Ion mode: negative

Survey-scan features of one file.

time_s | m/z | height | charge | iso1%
764 | 187.980 | 5.1e0 | - | -
764 | 486.291 | 1.2e1 | - | -
764 | 164.841 | 5.4e0 | - | -
765 | 195.810 | 1.4e1 | - | -
765 | 145.932 | 7.1e0 | - | -
765 | 157.865 | 6.5e0 | - | -
765 | 175.867 | 4.1e0 | - | -
766 | 137.008 | 2.8e1 | - | -
766 | 309.176 | 1.8e1 | - | -
767 | 118.994 | 6.1e0 | - | -
767 | 153.872 | 6.1e0 | - | -
767 | 144.923 | 1.0e1 | - | -
768 | 112.983 | 9.1e0 | - | -
768 | 125.936 | 1.7e1 | - | -
768 | 173.869 | 1.4e1 | - | -
769 | 101.931 | 1.2e1 | - | -
769 | 312.167 | 9.1e0 | - | -
769 | 136.888 | 1.9e1 | - | -
770 | 487.308 | 3.0e0 | - | -
770 | 137.012 | 2.2e1 | - | -
771 | 172.834 | 3.1e1 | - | -
771 | 353.201 | 7.1e0 | - | -
771 | 162.980 | 9.9e0 | - | -
771 | 199.809 | 9.6e0 | - | -
771 | 112.987 | 8.1e0 | - | -
772 | 182.856 | 6.1e0 | - | -
772 | 125.877 | 1.7e1 | - | -
772 | 114.933 | 1.7e1 | - | -
772 | 265.150 | 8.1e0 | - | -
772 | 169.872 | 4.1e0 | - | -
773 | 199.858 | 2.1e1 | - | -
774 | 118.901 | 7.1e0 | - | -
774 | 189.855 | 5.1e0 | - | -
775 | 170.835 | 2.9e1 | - | -
775 | 123.904 | 6.1e0 | - | -
775 | 263.166 | 8.9e0 | - | -
775 | 112.982 | 6.1e0 | - | -
776 | 114.939 | 1.6e1 | - | -
776 | 102.944 | 1.4e1 | - | -
776 | 141.869 | 7.1e0 | - | -
